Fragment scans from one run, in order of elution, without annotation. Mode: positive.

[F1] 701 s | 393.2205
(391.203,1000)  (179.066,45)  (264.020,44)  (305.084,40)  (277.137,38)  (335.179,35)  (223.095,33)

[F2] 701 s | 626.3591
(623.021,1000)  (624.028,448)  (623.329,335)  (624.518,212)  (624.275,178)  (624.336,157)  (223.093,145)  (549.266,139)  (371.104,118)  (623.265,111)

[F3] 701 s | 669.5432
(667.338,1000)  (666.367,647)  (666.581,558)  (667.645,526)  (349.158,500)  (494.276,487)  (667.536,481)  (667.416,442)  (124.048,423)  (311.291,423)

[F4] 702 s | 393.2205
(391.206,1000)  (70.957,67)  (203.100,61)  (198.138,56)  (355.126,56)  (375.155,51)

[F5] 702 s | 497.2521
(495.233,1000)  (494.263,573)  (479.240,473)  (494.766,278)  (494.562,258)  (477.240,145)  (437.249,138)  (480.244,124)  (235.128,101)  (179.104,79)

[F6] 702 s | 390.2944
(388.198,1000)  (133.086,855)  (237.106,783)  (97.100,671)  (223.111,658)  (375.165,598)  (388.243,598)  (89.059,553)  (248.991,480)  (212.966,454)

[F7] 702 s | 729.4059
(685.421,1000)  (686.431,532)  (727.359,413)  (726.374,232)  (569.301,194)  (726.342,194)  (133.085,173)  (144.073,173)  (725.379,167)  (221.113,164)

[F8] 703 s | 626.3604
(623.025,1000)  (624.030,415)  (623.358,395)  (623.311,322)  (622.032,236)  (624.323,202)  (371.095,167)  (391.310,149)  (323.139,137)  (508.093,125)

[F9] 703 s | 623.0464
(540.002,1000)  (621.411,432)  (477.981,290)  (620.418,247)  (558.004,224)  (619.434,201)  (413.966,197)  (289.942,162)  (415.975,158)  (120.002,146)

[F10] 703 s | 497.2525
(495.233,1000)  (497.246,841)  (479.241,379)  (494.264,346)  (494.764,268)  (209.074,97)  (123.042,96)  (494.555,89)  (193.079,83)  (277.141,66)

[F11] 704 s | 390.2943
(388.194,1000)  (367.266,896)  (277.135,809)  (100.065,757)  (181.079,740)  (335.140,731)  (333.159,618)  (366.766,600)  (241.121,591)  (357.133,591)

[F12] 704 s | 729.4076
(685.428,1000)  (686.427,434)  (726.374,308)  (727.318,228)  (344.362,115)  (199.095,104)  (687.429,104)  (481.255,103)  (675.057,101)  (692.870,101)

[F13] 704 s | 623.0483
(621.408,1000)  (539.994,781)  (413.973,501)  (558.004,448)  (455.981,442)  (477.979,386)  (541.005,369)  (475.984,345)  (620.388,289)  (620.326,251)

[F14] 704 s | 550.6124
(550.617,1000)  (481.259,592)  (547.337,288)  (482.257,162)  (237.107,159)  (89.061,152)  (409.216,112)  (548.603,112)  (298.343,110)  (307.107,100)

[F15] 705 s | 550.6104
(481.254,1000)  (482.259,605)  (547.340,338)  (548.608,252)  (123.046,229)  (73.028,226)  (265.097,215)  (298.305,212)  (235.129,181)  (307.138,172)

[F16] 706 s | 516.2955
(513.274,1000)  (449.192,403)  (121.063,392)  (398.242,381)  (197.077,376)

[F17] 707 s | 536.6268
(534.570,1000)  (282.278,848)  (533.573,650)  (282.313,615)  (254.280,494)  (283.284,376)  (284.328,309)  (534.349,280)  (283.317,268)  (481.255,255)

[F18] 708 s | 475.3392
(472.251,1000)  (472.753,311)  (473.304,299)  (473.190,274)  (473.340,265)  (176.104,97)  (409.268,88)

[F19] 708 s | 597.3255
(595.373,1000)  (594.309,942)  (164.983,792)  (194.996,721)  (595.280,668)  (295.150,456)  (178.999,425)  (526.292,394)  (209.081,358)  (124.086,336)

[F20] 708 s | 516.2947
(513.273,1000)  (513.228,710)  (514.282,660)  (513.358,429)  (89.059,379)  (513.501,379)  (514.241,370)  (509.652,340)  (121.062,330)  (179.068,325)

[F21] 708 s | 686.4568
(684.354,1000)  (670.539,611)  (683.342,608)  (684.865,312)  (663.059,291)  (683.615,278)  (506.921,204)  (648.842,198)  (413.168,190)  (181.081,175)

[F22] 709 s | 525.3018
(523.266,1000)  (522.592,487)  (523.589,206)  (523.329,113)  (507.412,76)  (437.226,67)  (209.076,63)  (255.121,55)  (223.094,53)  (280.125,52)

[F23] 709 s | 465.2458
(463.222,1000)  (462.226,970)  (463.259,699)  (237.109,657)  (463.383,609)  (419.220,528)  (179.068,446)  (448.212,361)  (203.102,313)  (163.069,309)

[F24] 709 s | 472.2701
(469.236,1000)  (469.299,705)  (283.118,590)  (469.204,590)  (381.177,492)  (470.202,492)

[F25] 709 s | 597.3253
(595.289,1000)  (594.316,724)  (124.086,638)  (595.378,478)  (310.306,341)  (526.277,287)  (264.122,283)  (194.992,259)  (560.296,256)  (595.201,246)

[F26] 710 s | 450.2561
(447.286,1000)  (448.217,295)  (447.212,288)  (448.299,249)  (209.076,176)  (435.221,164)  (391.195,148)  (448.350,144)  (195.097,141)  (207.134,139)

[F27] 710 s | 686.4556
(684.365,1000)  (684.867,629)  (683.361,461)  (663.053,413)  (684.632,293)  (590.318,271)  (671.031,268)  (670.536,245)  (627.513,242)  (379.112,232)

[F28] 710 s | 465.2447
(463.211,1000)  (193.084,945)  (463.297,924)  (462.226,848)  (239.087,696)  (179.060,614)  (409.216,600)  (123.118,559)  (463.248,517)  (291.156,462)

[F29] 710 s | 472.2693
(469.204,1000)  (469.298,420)  (469.349,397)  (307.106,378)  (210.076,263)

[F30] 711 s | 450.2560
(447.286,1000)  (448.247,290)  (448.295,234)  (447.219,223)  (435.216,208)  (448.210,201)  (327.175,152)  (447.179,118)  (387.245,113)  (393.209,113)

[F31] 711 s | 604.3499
(601.480,1000)  (602.483,948)  (601.295,393)  (207.101,184)  (602.289,156)  (601.649,151)  (164.985,142)  (97.066,118)  (601.387,112)  (209.074,104)

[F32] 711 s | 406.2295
(391.188,1000)  (195.101,471)  (351.135,315)  (209.082,287)  (389.195,280)  (349.179,267)  (404.322,258)  (404.193,229)  (320.140,217)  (193.082,210)

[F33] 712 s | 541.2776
(539.263,1000)  (538.290,969)  (538.790,517)  (538.253,296)  (523.267,236)  (311.290,132)  (538.623,115)  (524.264,103)  (256.261,97)  (117.959,92)

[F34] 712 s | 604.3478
(601.481,1000)  (602.478,581)  (601.322,320)  (601.279,289)  (133.085,169)  (281.104,140)  (602.315,128)  (285.100,122)  (283.109,95)  (538.299,93)

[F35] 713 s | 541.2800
(539.264,1000)  (538.291,868)  (538.789,522)  (523.265,227)  (538.247,132)  (195.103,117)  (251.125,106)  (283.276,102)  (538.609,101)  (351.172,96)

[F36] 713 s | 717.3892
(715.373,1000)  (714.376,936)  (714.887,396)  (682.043,262)  (560.299,236)  (225.102,176)  (551.326,173)  (715.659,156)  (240.101,151)  (520.205,151)

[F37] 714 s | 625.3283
(622.021,1000)  (623.023,267)  (539.995,129)  (623.306,88)  (558.012,76)  (623.363,73)  (622.415,64)  (477.985,53)  (455.984,46)  (623.417,36)

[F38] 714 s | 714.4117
(672.040,1000)  (682.051,666)  (671.534,632)  (680.544,620)  (681.555,609)  (711.373,510)  (671.035,468)  (681.049,460)  (670.541,449)  (271.144,373)

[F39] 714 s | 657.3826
(655.346,1000)  (655.845,225)  (654.827,178)  (569.319,171)  (654.317,163)  (626.334,153)  (627.347,141)  (570.308,117)  (297.122,112)  (425.247,109)

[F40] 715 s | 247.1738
(124.086,1000)  (107.059,185)  (148.085,176)  (83.062,77)  (166.113,66)  (165.113,65)  (100.077,54)

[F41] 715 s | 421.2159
(419.200,1000)  (321.141,992)  (375.196,777)  (251.123,653)  (394.286,603)  (237.108,595)  (401.177,545)  (363.172,512)  (179.067,504)  (335.185,479)

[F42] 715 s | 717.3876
(715.367,1000)  (714.893,669)  (714.396,452)  (714.346,280)  (713.349,278)  (713.627,146)  (579.265,123)  (495.273,121)  (626.350,121)  (516.263,116)

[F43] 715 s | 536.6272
(533.569,1000)  (534.576,559)  (282.276,372)  (523.271,343)  (254.278,258)  (533.329,179)  (307.151,149)  (534.251,136)  (347.253,134)  (513.277,134)

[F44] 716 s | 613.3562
(610.335,1000)  (611.323,368)  (609.331,56)  (283.260,42)  (582.313,36)  (610.811,34)  (525.286,33)  (481.254,32)  (526.283,30)  (195.096,29)

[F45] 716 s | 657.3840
(655.344,1000)  (655.594,266)  (655.023,168)  (209.079,129)  (654.301,129)  (655.683,126)  (626.851,118)  (654.347,116)  (569.314,114)  (655.847,114)

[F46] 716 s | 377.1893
(375.178,1000)  (361.184,441)  (109.063,434)  (251.047,427)

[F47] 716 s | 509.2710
(507.254,1000)  (507.223,789)  (463.247,573)  (507.299,490)  (506.259,418)  (506.321,329)  (327.177,291)  (209.081,288)  (237.110,219)  (447.221,219)

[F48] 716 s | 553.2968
(550.584,1000)  (551.590,443)  (551.624,317)  (551.275,202)  (550.278,167)  (267.117,82)  (507.265,77)  (298.310,71)  (237.113,65)  (551.375,55)

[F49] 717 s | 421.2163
(419.265,1000)  (419.208,707)  (418.201,576)  (221.111,561)  (223.094,505)  (363.174,490)  (124.087,455)  (419.342,404)  (237.110,394)  (163.068,374)

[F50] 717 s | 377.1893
(331.170,1000)  (375.184,981)  (361.184,933)  (265.103,806)  (209.076,622)  (351.141,583)

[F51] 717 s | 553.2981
(550.588,1000)  (551.592,521)  (551.271,153)  (550.283,142)  (516.781,98)  (551.359,77)  (239.086,61)  (298.306,53)  (551.536,52)  (482.261,48)

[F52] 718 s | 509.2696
(507.237,1000)  (506.250,970)  (507.329,635)  (506.331,502)  (463.249,443)  (327.167,438)  (197.075,399)  (295.151,374)  (472.740,350)  (439.240,300)

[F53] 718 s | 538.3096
(536.605,1000)  (535.584,125)  (481.260,85)  (193.079,75)  (299.306,73)  (281.294,71)  (494.267,66)  (535.227,55)  (181.082,54)  (536.296,54)

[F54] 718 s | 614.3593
(611.329,1000)  (612.324,278)  (612.387,101)  (323.150,89)  (538.787,74)  (329.155,68)  (610.334,66)  (177.085,64)  (559.127,64)  (611.001,64)

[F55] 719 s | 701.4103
(699.366,1000)  (614.331,265)  (177.111,253)  (613.341,253)  (235.792,240)  (254.136,236)  (670.360,170)  (698.349,166)  (271.157,139)  (541.937,137)

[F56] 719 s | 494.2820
(491.323,1000)  (492.320,863)  (491.299,779)  (123.039,747)  (492.261,610)  (491.218,526)  (433.240,431)  (437.223,416)  (197.082,368)  (323.109,368)

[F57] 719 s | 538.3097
(536.603,1000)  (536.275,146)  (282.280,129)  (535.267,112)  (237.110,87)  (535.586,73)  (299.304,72)  (481.258,70)  (481.290,64)  (221.112,63)

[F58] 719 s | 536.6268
(533.577,1000)  (534.577,610)  (282.280,346)  (237.112,231)  (481.252,187)  (534.363,156)  (534.229,148)  (281.288,146)  (365.186,146)  (284.327,135)

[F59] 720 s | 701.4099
(699.367,1000)  (699.628,152)  (613.331,134)  (223.056,128)  (590.755,121)  (699.464,116)  (568.265,107)  (698.397,107)  (670.869,105)  (251.046,103)

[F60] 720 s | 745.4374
(743.390,1000)  (604.847,226)  (280.152,202)  (569.313,192)  (166.092,180)  (232.126,174)  (658.356,160)  (714.401,144)  (742.382,140)  (277.091,138)

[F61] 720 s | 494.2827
(491.316,1000)  (492.306,607)  (237.107,576)  (491.255,432)  (253.104,381)  (492.255,370)  (277.145,331)  (492.229,304)  (423.182,300)  (123.040,284)

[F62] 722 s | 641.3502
(639.304,1000)  (311.288,904)  (638.327,706)  (639.349,649)  (283.262,504)  (312.293,443)  (638.844,397)  (571.316,362)  (570.312,316)  (639.411,312)

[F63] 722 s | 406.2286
(349.176,1000)  (391.201,798)  (392.196,555)  (403.285,555)  (404.198,535)  (360.316,505)  (195.099,485)  (177.085,480)  (237.111,444)  (343.262,424)

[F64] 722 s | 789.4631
(124.088,1000)  (787.373,817)  (166.088,783)  (787.427,577)  (210.116,486)  (125.088,474)  (177.112,463)  (525.281,423)  (407.249,377)  (257.118,360)

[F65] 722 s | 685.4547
(683.358,1000)  (133.086,803)  (648.351,798)  (682.368,750)  (614.340,713)  (613.335,601)  (235.795,580)  (604.331,580)  (648.856,521)  (425.215,489)

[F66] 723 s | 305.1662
(303.143,1000)  (91.055,555)  (123.044,439)  (174.896,426)  (149.058,381)

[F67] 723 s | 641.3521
(311.291,1000)  (283.261,578)  (639.600,472)  (639.316,395)  (570.308,387)  (638.836,347)  (638.324,258)  (553.284,246)  (271.140,218)  (638.609,215)

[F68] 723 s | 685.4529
(683.305,1000)  (683.335,874)  (663.559,784)  (672.559,689)  (683.377,683)  (670.528,671)  (177.112,605)  (682.348,575)  (216.921,557)  (614.357,533)

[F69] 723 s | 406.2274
(391.191,1000)  (389.184,683)  (360.278,511)  (237.105,473)  (403.229,418)  (132.987,409)  (349.181,405)  (179.067,392)  (404.222,384)  (359.164,367)

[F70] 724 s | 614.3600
(611.336,1000)  (612.335,199)  (582.810,135)  (90.976,109)  (582.314,94)  (610.333,82)  (603.819,69)  (539.265,62)  (210.114,60)  (89.057,52)

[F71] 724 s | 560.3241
(557.300,1000)  (557.634,798)  (558.291,546)  (226.946,518)  (406.019,372)  (516.277,362)  (99.983,330)  (107.965,326)  (533.271,307)  (557.485,303)

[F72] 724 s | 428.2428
(90.977,1000)  (311.300,803)  (226.949,570)  (426.241,558)  (158.960,479)  (223.094,436)  (299.022,429)  (107.966,423)  (137.055,417)  (406.722,392)

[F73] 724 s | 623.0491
(540.000,1000)  (477.987,380)  (393.965,311)  (475.990,285)  (558.005,278)  (541.007,222)  (413.977,164)  (621.420,121)  (415.971,120)  (455.982,116)

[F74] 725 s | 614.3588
(611.336,1000)  (612.338,277)  (582.313,173)  (610.335,162)  (582.808,129)  (611.828,118)  (612.281,112)  (123.041,83)  (251.125,64)  (612.841,64)

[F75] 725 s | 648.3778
(645.341,1000)  (645.692,329)  (265.141,323)  (133.086,275)  (626.675,252)  (347.172,246)  (424.813,240)  (226.951,236)  (561.645,233)  (646.759,230)

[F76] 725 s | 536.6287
(534.564,1000)  (533.579,665)  (282.277,646)  (307.135,603)  (277.140,549)  (481.254,518)  (179.063,500)  (262.918,488)  (347.145,445)  (194.937,439)

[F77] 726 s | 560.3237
(557.292,1000)  (557.633,806)  (226.945,537)  (216.920,350)  (557.968,348)  (220.931,240)  (288.923,235)  (537.609,221)  (558.307,216)  (213.927,205)

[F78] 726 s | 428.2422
(90.976,1000)  (158.964,930)  (425.212,798)  (426.207,746)  (227.019,693)  (261.098,667)  (314.847,632)  (137.054,570)  (359.985,561)  (226.952,535)

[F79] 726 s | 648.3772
(645.346,1000)  (226.948,955)  (645.668,827)  (646.015,812)  (646.334,546)  (612.307,433)  (411.246,320)  (646.499,315)  (278.002,286)

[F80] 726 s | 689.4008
(686.347,1000)  (288.923,847)  (216.922,815)  (254.144,809)  (634.322,709)  (166.088,677)  (686.430,603)  (188.105,455)  (226.947,455)  (671.541,455)

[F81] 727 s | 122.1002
(106.064,1000)  (120.079,691)  (122.096,537)  (107.071,494)  (77.039,335)  (79.053,319)  (93.055,140)  (80.049,119)  (94.064,111)  (92.049,103)

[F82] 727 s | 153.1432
(111.090,1000)  (96.080,722)  (98.083,514)  (125.106,411)  (137.106,264)  (97.075,170)  (138.109,151)  (116.058,123)  (108.074,113)  (69.070,108)

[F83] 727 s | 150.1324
(107.072,1000)  (106.064,536)  (96.079,271)  (111.091,250)  (122.094,210)  (98.083,183)  (125.105,154)  (92.049,120)  (137.106,101)  (120.080,98)

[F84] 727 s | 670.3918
(668.686,1000)  (645.350,878)  (398.893,839)  (645.688,836)  (668.362,618)  (330.905,543)  (226.948,446)  (288.919,439)  (646.354,336)  (667.562,332)

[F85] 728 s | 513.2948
(226.947,1000)  (511.771,670)  (158.962,533)  (90.974,335)  (309.089,330)  (511.256,322)  (306.889,301)  (311.081,288)  (511.318,285)  (220.933,245)

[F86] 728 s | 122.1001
(106.064,1000)  (120.079,593)  (79.053,434)  (107.070,420)  (77.038,224)  (105.043,123)  (80.050,109)  (92.049,108)  (94.064,74)  (78.036,61)

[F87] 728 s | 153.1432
(111.090,1000)  (96.080,877)  (125.106,653)  (98.083,573)  (137.107,251)  (123.092,245)  (97.075,147)  (69.068,128)  (112.095,118)  (108.076,110)

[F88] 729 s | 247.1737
(124.085,1000)  (148.086,193)  (107.059,125)  (125.089,65)  (83.060,64)  (165.112,44)  (66.033,25)  (149.085,21)

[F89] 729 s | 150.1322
(107.071,1000)  (106.064,535)  (111.091,376)  (96.079,305)  (122.096,281)  (125.106,276)  (98.083,227)  (92.048,130)  (120.079,120)  (134.095,101)

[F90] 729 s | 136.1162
(121.087,1000)  (120.079,825)  (106.063,411)  (64.927,302)  (79.053,287)  (108.080,211)  (77.039,167)  (122.091,148)  (134.097,136)  (107.071,115)

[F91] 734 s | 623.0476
(540.008,1000)  (477.989,346)  (558.016,312)  (393.974,189)  (455.986,172)  (541.011,133)  (475.995,129)  (415.974,118)  (413.979,93)  (333.950,58)

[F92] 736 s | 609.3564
(214.919,1000)  (232.926,719)  (89.060,496)  (73.029,392)  (607.326,361)  (206.930,318)  (163.028,294)  (248.903,294)  (282.902,260)  (393.232,243)

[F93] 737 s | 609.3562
(230.891,1000)  (607.324,889)  (232.930,854)  (214.921,465)  (161.079,416)  (80.055,385)  (474.831,349)  (160.049,327)  (133.085,323)  (233.073,319)

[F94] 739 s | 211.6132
(84.961,1000)  (116.003,188)  (131.931,177)  (158.928,170)  (140.920,120)  (90.905,117)  (125.988,105)  (140.044,90)  (114.999,81)  (121.018,80)

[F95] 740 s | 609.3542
(89.059,1000)  (133.087,993)  (230.894,935)  (607.323,719)  (174.077,713)  (318.879,568)  (480.065,511)  (188.923,475)  (228.032,475)  (186.920,468)

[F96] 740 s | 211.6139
(84.960,1000)  (149.943,127)  (90.904,118)  (140.917,100)  (158.927,95)  (131.930,87)  (124.007,77)  (186.923,71)  (102.970,67)  (121.014,64)

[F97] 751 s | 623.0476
(623.048,1000)  (540.021,928)  (478.002,327)  (558.031,316)  (393.981,181)  (476.006,157)  (456.001,147)  (413.990,112)  (541.022,104)  (415.984,101)

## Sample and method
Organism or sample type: Homo sapiens
Acquired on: maXis
Study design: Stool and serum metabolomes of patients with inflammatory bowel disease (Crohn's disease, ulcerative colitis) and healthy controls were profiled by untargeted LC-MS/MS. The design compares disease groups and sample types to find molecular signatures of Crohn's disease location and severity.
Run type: standard
Material: standard mix
Dataset: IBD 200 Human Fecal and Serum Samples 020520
